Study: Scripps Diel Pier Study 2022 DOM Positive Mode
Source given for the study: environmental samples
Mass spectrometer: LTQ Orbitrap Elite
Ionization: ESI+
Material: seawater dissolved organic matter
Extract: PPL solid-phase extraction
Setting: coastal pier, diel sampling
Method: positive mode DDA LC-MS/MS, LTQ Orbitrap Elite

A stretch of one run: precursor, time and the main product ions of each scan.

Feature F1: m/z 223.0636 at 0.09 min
149.060 87
163.111 73
177.055 65
177.091 90
195.066 78
205.049 120
205.086 88
205.123 105
207.032 75
223.061 999

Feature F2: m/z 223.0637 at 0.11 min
149.059 88
163.074 88
163.111 85
177.054 80
177.090 104
205.012 83
205.085 77
205.122 113
207.032 125
223.061 999

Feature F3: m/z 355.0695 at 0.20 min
91.057 999
145.943 55
267.079 49
268.978 298
285.008 569
286.988 438
303.019 482
331.777 51
339.034 49
355.068 797

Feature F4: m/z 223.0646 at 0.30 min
135.080 58
149.058 65
163.038 74
163.074 72
177.054 102
177.090 121
177.127 54
205.049 71
205.122 87
223.062 999

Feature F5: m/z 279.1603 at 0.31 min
149.023 999
167.032 698
205.085 673
205.121 325
219.063 659
219.101 599
233.117 495
261.074 513
261.112 501
279.160 493

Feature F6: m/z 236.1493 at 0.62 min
192.057 53
216.056 47
224.062 69
236.146 999

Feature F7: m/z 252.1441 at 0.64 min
63.039 212
178.086 384
192.101 999
224.115 424
234.113 622
234.132 222

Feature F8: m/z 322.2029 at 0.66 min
321.146 18
321.183 65
321.223 20
322.072 36
322.128 64
322.165 348
322.200 999
322.237 135

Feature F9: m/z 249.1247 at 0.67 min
187.123 7
203.117 7
231.077 8
231.112 245
231.148 9
249.123 999

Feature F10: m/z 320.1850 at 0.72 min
230.153 48
258.148 32
274.106 11
276.161 19
284.130 6
285.149 7
302.108 11
302.142 26
302.177 12
320.187 999

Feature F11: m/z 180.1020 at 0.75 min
152.070 6
180.101 999

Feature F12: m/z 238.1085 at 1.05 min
124.076 10
160.067 12
178.085 330
192.064 12
192.101 15
210.076 10
220.059 26
220.095 52
220.131 17
238.106 999

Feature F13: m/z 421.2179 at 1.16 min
72.080 999
231.133 180
329.112 25
357.106 30
359.124 27
361.101 24
375.118 63
385.100 31
403.108 91
403.157 46

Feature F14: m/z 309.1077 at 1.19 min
245.094 14
247.108 18
263.103 46
265.117 20
273.086 56
291.066 14
291.099 243
291.135 84
292.083 21
309.110 999

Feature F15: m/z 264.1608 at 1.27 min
134.080 7
144.065 146
190.071 33
218.078 9
218.117 9
236.091 6
246.075 13
246.111 32
246.149 5
264.158 999

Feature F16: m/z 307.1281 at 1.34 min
245.128 17
261.091 16
261.125 21
263.103 14
263.174 12
279.135 14
289.083 32
289.119 114
290.099 13
307.131 999

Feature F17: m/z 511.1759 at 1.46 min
165.013 308
199.059 427
215.065 337
217.070 605
233.075 363
243.086 353
261.095 465
287.111 999
493.166 465
511.168 566

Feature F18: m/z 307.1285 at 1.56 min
243.083 18
245.128 16
261.125 20
279.101 11
279.134 15
289.082 23
289.118 110
289.153 12
290.103 13
307.129 999

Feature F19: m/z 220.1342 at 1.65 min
55.033 5
174.090 12
178.087 7
192.065 9
192.100 12
202.050 6
202.084 10
202.121 16
220.132 999

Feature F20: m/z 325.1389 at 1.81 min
262.106 23
265.117 21
279.101 36
279.134 49
280.117 26
289.119 57
307.094 83
307.130 227
308.114 39
325.141 999

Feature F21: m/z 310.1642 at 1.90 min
251.102 134
265.119 370
266.101 164
267.134 127
275.104 153
293.081 145
293.114 999
293.159 612
294.098 216
310.163 342

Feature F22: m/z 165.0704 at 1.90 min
109.064 7
119.048 6
119.085 9
123.080 8
137.060 21
137.095 12
141.064 8
147.044 7
147.080 13
165.070 999

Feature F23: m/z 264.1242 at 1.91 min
85.028 17
204.065 7
204.100 6
205.051 10
218.079 12
218.116 17
236.090 12
246.076 17
246.111 103
264.122 999

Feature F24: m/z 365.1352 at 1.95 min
301.115 36
303.132 35
319.127 101
321.143 45
329.111 65
347.083 59
347.122 288
347.159 68
348.106 38
365.133 999

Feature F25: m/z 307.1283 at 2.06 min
245.127 19
247.107 14
261.123 31
263.138 25
279.135 16
289.083 30
289.119 143
289.155 22
290.103 17
307.131 999

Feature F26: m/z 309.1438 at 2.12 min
184.096 17
247.144 16
263.104 34
263.139 25
273.124 16
279.145 22
291.100 88
291.135 146
292.119 23
309.147 999

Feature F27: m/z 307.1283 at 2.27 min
245.128 36
261.124 32
263.138 30
271.107 25
275.102 51
279.135 18
289.084 28
289.117 192
289.154 22
307.130 999

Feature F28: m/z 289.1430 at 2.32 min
111.043 287
133.101 42
161.096 35
171.080 42
187.075 37
205.085 124
245.164 39
271.071 999
271.105 35
271.133 55

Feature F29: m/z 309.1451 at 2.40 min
223.107 25
247.144 23
263.104 25
263.138 25
273.125 24
277.119 20
291.100 66
291.135 151
292.119 25
309.147 999

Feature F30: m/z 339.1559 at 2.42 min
226.081 999
236.067 62
267.181 213
277.165 368
293.160 40
295.175 143
307.130 41
311.171 38
321.153 286
322.201 43

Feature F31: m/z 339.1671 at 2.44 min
226.081 170
267.180 39
277.165 65
293.112 8
295.176 21
307.127 9
321.108 11
321.150 60
321.184 10
339.163 999

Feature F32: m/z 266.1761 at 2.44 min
206.079 16
220.095 34
230.080 15
234.111 12
238.107 17
248.056 16
248.090 98
248.109 19
248.127 76
266.174 999

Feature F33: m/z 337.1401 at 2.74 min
220.097 8
261.124 10
275.140 13
291.138 9
293.151 9
305.113 48
319.094 8
319.131 56
319.167 13
337.141 999

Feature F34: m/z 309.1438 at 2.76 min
90.999 10
123.078 11
151.062 9
247.144 23
263.139 18
277.117 25
291.100 14
291.134 88
291.171 15
309.146 999

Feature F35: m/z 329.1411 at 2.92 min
133.101 52
161.095 34
179.106 62
203.105 23
209.098 49
221.116 50
227.109 48
269.119 260
285.150 58
329.144 999

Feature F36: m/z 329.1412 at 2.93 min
119.085 22
133.100 40
161.095 37
179.106 55
209.099 36
221.116 52
227.109 50
269.119 241
285.150 47
329.145 999

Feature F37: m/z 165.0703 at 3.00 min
119.085 11
123.080 12
137.059 12
137.096 15
141.065 7
147.080 13
165.069 999

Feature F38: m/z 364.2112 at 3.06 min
300.125 8
304.123 9
318.136 13
328.122 7
332.186 20
346.132 26
346.170 17
346.203 7
347.126 7
364.214 999

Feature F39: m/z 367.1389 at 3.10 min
98.131 405
191.084 382
225.165 388
255.864 445
266.069 386
293.876 444
335.124 810
349.104 442
349.140 990
349.180 999

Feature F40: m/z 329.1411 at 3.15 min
119.085 25
133.100 51
161.095 41
179.106 76
209.098 60
221.116 69
227.109 60
269.119 309
285.151 79
329.142 999

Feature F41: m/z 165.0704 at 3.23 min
119.085 10
123.080 7
137.059 8
137.096 8
141.064 5
147.080 8
165.069 999

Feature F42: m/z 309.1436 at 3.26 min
64.927 22
64.983 21
111.851 23
214.817 24
263.139 21
267.134 72
291.100 21
291.136 85
291.168 35
309.146 999

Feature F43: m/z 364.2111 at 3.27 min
195.076 15
275.052 8
300.127 7
304.121 6
318.134 7
332.185 40
336.142 6
346.130 25
346.173 12
364.212 999

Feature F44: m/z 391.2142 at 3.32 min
95.887 243
174.949 171
257.131 167
345.149 333
347.164 170
359.125 308
359.161 205
373.138 999
373.172 735
384.000 258

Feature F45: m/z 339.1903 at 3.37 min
105.070 15
145.101 8
187.111 41
204.138 147
293.151 9
307.130 11
321.147 27
321.185 20
324.167 50
339.195 999

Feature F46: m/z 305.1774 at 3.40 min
99.080 167
245.092 362
259.108 210
273.086 267
273.123 397
277.121 179
277.156 111
287.103 405
287.139 999

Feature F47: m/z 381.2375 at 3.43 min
72.956 25
79.921 25
110.097 26
141.138 27
177.813 24
189.845 26
201.035 25
212.846 24
246.185 79
381.239 999

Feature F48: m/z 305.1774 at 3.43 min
99.079 197
243.157 227
245.091 369
261.122 161
273.086 164
273.122 568
277.119 208
287.053 164
287.103 472
287.137 999

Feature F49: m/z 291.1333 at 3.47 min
220.120 28
231.113 14
245.129 35
259.107 16
259.143 178
263.140 16
273.087 16
273.123 56
273.159 30
291.135 999

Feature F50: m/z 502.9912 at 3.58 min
148.158 334
182.778 344
202.798 335
328.188 999
345.132 731
436.673 343
467.171 642
484.207 949
485.197 955
485.236 780

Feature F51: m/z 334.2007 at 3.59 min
316.188 16
334.202 999

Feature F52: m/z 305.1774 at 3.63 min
51.011 202
54.049 201
55.042 264
93.938 226
140.901 253
165.892 264
235.888 244
245.092 999
287.104 381
287.139 765

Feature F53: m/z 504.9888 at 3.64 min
110.053 468
172.132 441
178.085 988
338.161 856
444.164 572
459.179 428
478.854 438
486.183 860
486.238 549
487.174 999

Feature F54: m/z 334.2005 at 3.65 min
316.189 22
334.200 999

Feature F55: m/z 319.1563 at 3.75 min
259.106 418
273.121 360
287.101 325
287.139 256
291.135 203
301.117 999
301.153 461

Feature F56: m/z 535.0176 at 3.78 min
126.993 981
196.042 898
218.886 916
218.933 953
237.147 989
267.235 858
389.266 999
517.227 936
518.386 889
524.537 859

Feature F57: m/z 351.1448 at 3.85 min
275.139 270
277.120 178
291.135 320
305.149 285
319.130 954
319.165 201
333.109 234
333.145 999
333.182 413
334.130 175

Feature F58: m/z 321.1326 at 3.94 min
162.102 190
188.081 999
262.108 196
276.121 356
278.150 589
290.104 191
290.139 179
304.116 559
304.155 283
304.190 171

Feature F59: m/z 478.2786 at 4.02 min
114.091 47
138.090 38
140.106 16
219.100 17
226.142 19
237.111 71
329.175 18
442.258 19
460.268 158
478.285 999

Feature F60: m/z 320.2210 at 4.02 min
110.096 6
260.199 21
278.210 28
302.209 12
320.223 999

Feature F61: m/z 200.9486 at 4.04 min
172.952 36
176.061 52
177.069 345
189.070 15
195.080 81
200.947 999

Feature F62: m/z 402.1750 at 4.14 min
165.065 442
236.148 999
339.141 331
356.152 444
367.099 236
367.138 381
370.135 345
384.144 980
384.187 652
384.220 405

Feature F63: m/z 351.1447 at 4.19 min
259.106 298
291.132 334
305.114 629
309.106 429
319.128 999
319.164 537
323.128 317
333.110 327
333.144 947
333.181 673

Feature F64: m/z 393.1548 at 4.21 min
211.958 291
235.180 674
262.786 289
333.147 623
347.163 444
361.142 755
361.179 370
375.150 999
375.191 698
375.231 498

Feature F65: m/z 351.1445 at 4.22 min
291.098 483
291.133 442
305.112 529
309.110 422
319.092 412
319.129 599
319.166 440
333.110 394
333.144 999
333.181 585

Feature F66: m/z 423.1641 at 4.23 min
191.105 36
264.232 160
363.152 33
387.152 35
391.148 49
405.163 104
405.200 62
405.277 132
412.158 31
423.161 999

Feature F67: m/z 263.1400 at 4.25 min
152.070 22
219.148 9
231.150 7
245.130 6
263.138 999

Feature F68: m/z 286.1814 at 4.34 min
119.035 5
180.110 5
226.159 19
286.179 999

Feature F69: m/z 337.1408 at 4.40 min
217.097 50
241.096 82
242.080 66
245.091 999
259.107 235
270.075 49
277.118 150
287.102 383
305.112 426
337.141 824

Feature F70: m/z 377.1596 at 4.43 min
271.132 340
317.145 511
331.163 287
345.107 422
345.145 841
345.181 362
358.203 739
359.121 379
359.162 999
359.199 838

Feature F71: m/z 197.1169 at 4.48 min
123.023 81
139.054 109
153.033 81
163.054 388
167.049 166
173.038 314
177.033 227
185.038 776
187.054 999
191.049 825

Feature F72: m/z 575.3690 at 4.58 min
63.930 46
160.112 152
249.916 24
269.151 27
312.233 43
490.248 23
557.218 48
557.276 27
557.361 39
575.376 999

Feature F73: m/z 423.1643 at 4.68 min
97.010 585
157.891 615
174.123 606
197.131 618
335.832 615
340.867 999
363.189 661
373.137 919
377.174 615
404.658 665

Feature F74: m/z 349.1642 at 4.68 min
281.110 22
281.123 20
281.149 999

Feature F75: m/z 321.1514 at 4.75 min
129.036 30
135.081 7
157.101 7
247.109 14
261.125 11
277.162 8
279.134 32
289.119 14
303.134 15
321.152 999

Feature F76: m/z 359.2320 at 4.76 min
107.085 43
135.080 74
149.095 31
161.096 51
196.133 30
205.133 198
312.195 29
341.222 41
342.205 44
359.235 999

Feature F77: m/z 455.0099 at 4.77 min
55.022 350
144.081 324
220.953 375
238.906 340
258.892 354
289.945 488
329.066 368
415.911 363
422.213 469
436.184 999

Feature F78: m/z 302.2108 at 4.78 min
171.116 6
208.060 5
242.082 7
256.097 6
256.135 13
274.146 9
284.088 7
284.132 15
284.167 7
302.211 999

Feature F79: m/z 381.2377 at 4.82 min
105.069 90
109.101 32
118.049 28
119.085 86
201.163 71
211.147 32
229.158 136
246.185 368
345.052 26
381.239 999

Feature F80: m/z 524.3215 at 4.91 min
110.096 93
450.320 129
488.299 66
506.211 18
506.244 23
506.310 711
524.323 999

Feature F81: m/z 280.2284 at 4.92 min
260.024 7
264.020 7
280.226 999

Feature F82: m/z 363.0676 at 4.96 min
150.809 299
165.060 345
258.954 234
271.106 537
299.128 314
331.129 951
345.139 238
345.173 368
345.219 255
345.254 999

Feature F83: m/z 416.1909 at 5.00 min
136.062 561
192.137 839
193.122 999
246.112 517
250.181 820
291.195 523
315.182 521
318.279 975
344.733 577
398.164 898

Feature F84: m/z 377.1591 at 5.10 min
152.064 25
317.111 23
317.149 26
331.156 37
345.144 46
345.224 25
359.112 28
359.155 58
359.196 45
377.161 999

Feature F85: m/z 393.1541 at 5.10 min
235.265 293
258.185 999
311.165 312
333.143 593
349.160 300
361.138 685
361.176 439
375.152 770
375.233 427
383.999 819

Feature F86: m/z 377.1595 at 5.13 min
109.100 28
317.148 41
333.260 28
344.221 46
345.105 26
345.145 38
345.225 50
349.145 34
359.152 48
377.162 999

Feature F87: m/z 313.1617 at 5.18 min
204.043 7
243.083 9
313.161 999

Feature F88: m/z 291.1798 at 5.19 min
231.102 528
245.117 419
263.107 449
263.145 641
273.123 659
273.149 423
273.186 413
281.038 999
285.033 526
289.030 430

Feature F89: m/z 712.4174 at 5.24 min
70.028 510
94.065 515
139.075 570
157.085 475
165.127 514
175.111 688
350.202 493
658.383 775
676.393 494
712.427 999

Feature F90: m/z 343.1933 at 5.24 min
81.069 34
93.070 32
95.085 48
107.085 43
119.086 32
121.101 48
133.100 37
199.147 53
325.146 43
343.195 999

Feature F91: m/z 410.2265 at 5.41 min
154.086 10
310.174 6
372.252 15
373.255 13
410.227 999

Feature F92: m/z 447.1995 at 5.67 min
145.131 9
323.109 372
385.160 8
447.200 999

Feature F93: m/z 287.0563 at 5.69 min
286.070 21
286.099 16
286.134 17
286.217 60
287.008 15
287.027 17
287.055 999
287.085 262
287.141 48
287.174 27

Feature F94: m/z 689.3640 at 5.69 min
66.927 8
176.106 289
177.111 22
206.116 24
234.111 30
601.346 318
602.348 95
689.362 999

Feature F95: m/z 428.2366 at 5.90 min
409.232 279
410.159 21
410.180 24
410.226 999
411.229 168
428.238 48

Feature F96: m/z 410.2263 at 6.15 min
129.028 5
154.086 15
164.106 8
208.133 6
236.164 9
310.174 7
372.252 7
373.254 7
410.226 999

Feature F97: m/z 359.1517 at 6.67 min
163.075 932
173.132 981
201.127 849
219.137 720
237.148 879
295.136 816
313.146 793
313.176 811
341.142 999
341.171 864

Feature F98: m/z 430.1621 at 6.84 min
93.069 594
135.080 443
147.080 606
394.175 872
397.166 649
398.247 788
411.181 926
411.266 999
412.215 887
412.255 694

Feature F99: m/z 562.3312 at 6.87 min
156.101 66
470.283 27
488.294 147
489.296 37
526.310 55
527.313 17
543.324 15
544.321 194
545.324 53
562.331 999

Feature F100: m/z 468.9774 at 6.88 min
169.013 43
174.067 85
175.075 39
186.015 17
290.247 52
291.250 24
342.074 13
450.371 23
451.375 26
468.976 999

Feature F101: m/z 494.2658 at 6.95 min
82.036 142
83.047 143
96.080 999
224.014 141
378.279 225
396.292 371
411.149 177
419.379 140
473.157 156
481.740 149

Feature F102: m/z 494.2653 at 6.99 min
54.923 52
95.049 45
96.080 999
104.107 44
182.154 54
378.278 161
396.289 344
420.193 41
476.255 59
494.261 281

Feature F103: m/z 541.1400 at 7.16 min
298.201 7
323.109 207
431.204 16
441.308 5
461.214 49
511.128 84
522.380 11
523.346 21
527.997 6
541.138 999

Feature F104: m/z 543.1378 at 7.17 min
318.137 11
323.109 255
324.113 20
461.212 55
512.131 14
513.126 92
524.205 26
524.356 16
525.210 12
543.138 999

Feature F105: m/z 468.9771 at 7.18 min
169.013 56
170.016 5
174.067 118
175.075 52
176.078 6
186.016 18
300.971 10
326.950 12
342.072 11
468.977 999

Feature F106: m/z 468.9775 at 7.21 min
169.013 53
174.067 112
175.075 46
186.015 16
300.971 9
324.062 6
326.951 11
342.072 11
468.977 999

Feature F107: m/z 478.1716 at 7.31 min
53.019 16
262.098 5
280.170 5
316.145 23
317.148 14
318.142 17
440.201 6
441.198 5
442.197 6
478.171 999

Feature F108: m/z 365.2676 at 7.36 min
347.257 29
348.259 7
365.266 999

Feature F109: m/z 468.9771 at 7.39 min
169.013 49
174.067 107
175.075 41
186.015 16
300.971 9
326.951 10
342.072 10
468.976 999

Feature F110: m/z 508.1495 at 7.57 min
83.986 367
104.106 702
189.127 333
281.977 320
404.157 344
405.933 382
410.278 324
415.389 327
427.908 344
490.319 999

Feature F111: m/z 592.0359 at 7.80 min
96.080 51
258.125 248
260.122 44
354.137 79
372.148 999
373.152 48
374.145 415
454.072 72
574.024 78
592.036 570

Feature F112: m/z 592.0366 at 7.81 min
96.080 55
258.125 239
354.138 60
372.148 999
373.151 79
374.145 369
429.990 45
454.072 68
574.025 78
592.035 546

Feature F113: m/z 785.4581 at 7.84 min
75.029 30
112.026 44
160.066 37
224.922 45
508.154 31
592.467 31
707.430 87
725.433 179
767.459 43
785.457 999

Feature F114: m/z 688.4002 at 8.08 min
70.029 44
158.080 112
218.101 125
385.201 55
608.384 59
614.414 43
632.415 169
634.426 55
650.423 999
652.429 327

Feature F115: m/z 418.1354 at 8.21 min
120.984 140
164.176 148
167.800 141
236.149 999
281.257 129
303.227 135
336.803 137
400.307 320
408.002 321
418.133 582

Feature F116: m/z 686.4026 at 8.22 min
70.029 29
121.101 23
184.073 42
257.138 29
280.191 26
540.130 25
614.413 40
632.414 182
650.425 999
686.396 110

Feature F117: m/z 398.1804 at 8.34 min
64.946 464
112.030 427
204.175 446
236.193 440
261.722 445
281.202 429
281.897 439
380.188 551
384.000 999
386.009 647

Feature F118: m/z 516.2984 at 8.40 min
86.096 36
104.106 236
105.110 60
184.073 999
185.076 184
186.077 135
498.291 28
516.304 49
